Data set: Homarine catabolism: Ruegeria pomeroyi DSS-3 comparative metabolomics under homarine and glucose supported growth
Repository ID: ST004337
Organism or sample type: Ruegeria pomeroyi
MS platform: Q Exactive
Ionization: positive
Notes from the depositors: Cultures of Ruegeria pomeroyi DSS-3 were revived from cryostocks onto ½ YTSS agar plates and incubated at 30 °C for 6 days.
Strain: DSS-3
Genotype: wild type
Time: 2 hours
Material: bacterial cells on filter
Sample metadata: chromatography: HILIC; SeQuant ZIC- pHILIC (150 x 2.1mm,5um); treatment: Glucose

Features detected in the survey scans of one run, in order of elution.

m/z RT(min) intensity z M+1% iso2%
137.9838 24.16 1.3e5 - - -
183.0781 24.16 5.5e4 - - -
212.9383 24.16 2.5e4 - - -
101.0602 24.16 2.5e4 - - -
129.1216 24.16 2.0e4 - - -
180.1243 24.16 1.9e4 - - -
112.1124 24.16 1.6e4 - - -
155.9818 24.18 1.5e5 - - -
86.0844 24.18 1.3e5 - - -
135.1017 24.18 2.5e4 - - -
125.0448 24.18 2.3e4 - - -
267.9765 24.18 2.3e4 - - -
127.0752 24.18 2.2e4 - - -
216.0951 24.19 5.2e4 - - -
158.0150 24.19 3.9e4 - - -
88.0592 24.19 2.5e4 - - -
195.0877 24.19 2.5e4 - - -
239.0213 24.19 2.5e4 - - -
140.0670 24.19 2.4e4 - - -
325.9605 24.19 2.1e4 - - -
144.0655 24.19 2.0e4 - - -
174.1125 24.21 3.5e4 - - -
229.1435 24.21 3.3e4 - - -
122.5473 24.21 3.0e4 - - -
152.1281 24.21 3.0e4 - - -
234.0768 24.21 2.2e4 - - -
166.0499 24.21 2.0e4 - - -
107.0859 24.21 1.9e4 - - -
138.0662 24.22 9.9e4 - - -
225.2073 24.22 2.1e4 - - -
61.0291 24.22 1.7e4 - - -
123.1170 24.24 3.0e4 - - -
201.0391 24.24 2.2e4 - - -
132.1020 24.24 1.6e4 - - -
86.0844 24.25 1.6e5 - - -
123.0748 24.25 2.6e4 - - -
378.9015 24.25 1.9e4 - - -
244.1907 24.25 1.8e4 - - -
99.5316 24.27 5.1e4 - - -
150.1278 24.27 2.0e4 - - -
168.0768 24.29 4.1e4 - - -
200.0423 24.29 2.1e4 - - -
168.0438 24.29 1.9e4 - - -
313.0002 24.30 4.5e4 - - -
125.0962 24.30 2.7e4 - - -
127.0749 24.30 2.5e4 - - -
178.9030 24.30 2.1e4 - - -
148.0605 24.30 1.7e4 - - -
119.0398 24.32 1.5e5 - - -
102.0343 24.32 7.8e4 - - -
223.9866 24.32 3.7e4 - - -
77.0394 24.32 3.5e4 - - -
83.0152 24.32 3.3e4 - - -
247.9832 24.32 3.3e4 - - -
206.9340 24.32 3.2e4 - - -
226.7593 24.32 2.8e4 - - -
142.9963 24.32 2.0e4 - - -
277.0980 24.32 1.8e4 - - -
82.0144 24.33 1.8e5 - - -
102.0223 24.33 8.9e4 - - -
173.9925 24.33 7.0e4 - - -
344.9550 24.33 2.4e4 - - -
123.8811 24.33 1.9e4 - - -
128.1072 24.33 1.8e4 - - -
136.0870 24.37 7.2e4 - - -
154.0611 24.37 2.7e4 - - -
118.1058 24.37 2.7e4 - - -
113.0601 24.37 2.6e4 - - -
86.0732 24.37 2.5e4 - - -
127.0753 24.37 2.5e4 - - -
126.0414 24.37 1.9e4 - - -
60.0816 24.37 1.8e4 - - -
137.9839 24.39 1.4e5 - - -
60.0582 24.39 1.1e5 - - -
200.0881 24.39 7.1e4 - - -
126.0552 24.39 2.1e4 - - -
267.9765 24.39 1.9e4 - - -
163.0752 24.39 1.8e4 - - -
62.0494 24.40 7.7e4 - - -
101.9847 24.40 4.1e4 - - -
403.9376 24.40 3.1e4 - - -
73.5325 24.40 2.6e4 - - -
167.0677 24.40 2.5e4 - - -
283.9540 24.40 2.5e4 - - -
129.0912 24.40 2.4e4 - - -
171.1381 24.40 2.1e4 - - -
232.1140 24.40 1.8e4 - - -
123.8358 24.40 1.7e4 - - -
157.0860 24.42 3.1e4 - - -
94.5463 24.42 2.8e4 - - -
142.0039 24.42 2.5e4 - - -
213.0772 24.42 1.9e4 - - -
256.1657 24.42 1.8e4 - - -
70.0407 24.42 1.7e4 - - -
99.0445 24.43 4.0e4 - - -
85.0514 24.43 3.6e4 - - -
218.8955 24.43 3.5e4 - - -
143.9968 24.43 3.4e4 - - -
108.0448 24.43 2.6e4 - - -
225.2073 24.43 2.5e4 - - -
222.9526 24.43 2.4e4 - - -
192.0617 24.43 1.9e4 - - -
139.1117 24.43 1.8e4 - - -
161.0590 24.45 3.0e4 - - -
61.0513 24.45 3.0e4 - - -
87.0446 24.45 1.6e4 - - -
169.0459 24.46 6.3e4 - - -
184.0568 24.46 5.3e4 - - -
197.1035 24.46 4.1e4 - - -
91.5429 24.46 3.8e4 - - -
198.1488 24.46 2.7e4 - - -
160.0622 24.46 2.5e4 - - -
234.0769 24.46 2.2e4 - - -
162.0873 24.46 2.2e4 - - -
158.1289 24.46 2.0e4 - - -
204.1237 24.46 1.9e4 - - -
170.1176 24.48 4.1e4 - - -
82.0270 24.48 3.1e4 - - -
136.0455 24.48 2.5e4 - - -
215.0188 24.48 2.3e4 - - -
211.9521 24.49 3.2e4 - - -
97.0653 24.49 2.8e4 - - -
183.0877 24.49 2.3e4 - - -
123.1170 24.49 1.9e4 - - -
180.9396 24.49 1.7e4 - - -
143.0485 24.51 1.8e5 - - -
216.0951 24.51 6.3e4 - - -
111.0808 24.51 3.4e4 - - -
120.0327 24.51 3.3e4 - - -
150.0663 24.51 3.1e4 - - -
101.0602 24.51 3.0e4 - - -
180.1243 24.51 2.7e4 - - -
234.1336 24.51 2.6e4 - - -
125.0447 24.51 2.3e4 - - -
127.1119 24.51 2.0e4 - - -
86.0844 24.52 1.8e5 - - -
77.0393 24.52 4.0e4 - - -
84.0120 24.52 3.6e4 - - -
222.0573 24.52 2.4e4 - - -
157.1222 24.52 2.3e4 - - -
244.9345 24.52 2.2e4 - - -
102.0683 24.52 2.1e4 - - -
132.9660 24.54 6.4e4 - - -
154.9478 24.54 5.7e4 - - -
86.0737 24.54 3.5e4 - - -
185.1397 24.54 2.8e4 - - -
143.1009 24.54 2.7e4 - - -
96.0241 24.54 2.7e4 - - -
175.1190 24.54 2.3e4 - - -
137.0710 24.54 2.0e4 - - -
259.0084 24.54 2.0e4 - - -
233.9676 24.56 3.2e4 - - -
104.9082 24.56 2.4e4 - - -
122.9700 24.56 2.3e4 - - -
76.0650 24.56 2.1e4 - - -
60.0539 24.56 1.7e4 - - -
101.0256 24.57 6.1e4 - - -
183.1016 24.57 3.1e4 - - -
171.1240 24.57 3.1e4 - - -
187.9781 24.57 2.9e4 - - -
132.1020 24.57 2.7e4 - - -
185.1034 24.57 2.6e4 - - -
165.0510 24.57 2.6e4 - - -
146.0812 24.57 2.4e4 - - -
144.1020 24.57 2.2e4 - - -
93.0704 24.57 1.9e4 - - -
89.0351 24.57 1.6e4 - - -
140.0170 24.59 3.9e4 - - -
462.1462 24.59 3.1e4 - - -
199.1694 24.59 2.9e4 - - -
171.1380 24.59 2.6e4 - - -
140.0669 24.59 2.4e4 - - -
269.0108 24.59 2.2e4 - - -
155.0702 24.59 2.1e4 - - -
128.1071 24.60 2.2e4 - - -
182.0925 24.60 2.2e4 - - -
212.9384 24.60 1.8e4 - - -
134.0126 24.62 6.4e4 - - -
168.1132 24.62 3.6e4 - - -
83.0152 24.62 3.0e4 - - -
203.9935 24.62 2.7e4 - - -
129.0912 24.62 2.4e4 - - -
252.1442 24.62 2.4e4 - - -
173.0809 24.62 2.3e4 - - -
139.0503 24.62 2.2e4 - - -
158.1540 24.62 2.2e4 - - -
125.1075 24.62 1.9e4 - - -
171.9594 24.64 7.8e4 - - -
124.0040 24.64 3.9e4 - - -
238.0349 24.64 2.9e4 - - -
192.0618 24.64 2.5e4 - - -
185.1174 24.64 2.1e4 - - -
60.0813 24.64 1.7e4 - - -
159.0615 24.65 1.8e5 - - -
198.0551 24.65 1.4e5 - - -
179.0607 24.65 7.3e4 - - -
259.1474 24.65 3.9e4 - - -
91.0547 24.65 3.2e4 - - -
148.0605 24.65 2.1e4 - - -
199.9963 24.65 2.0e4 - - -
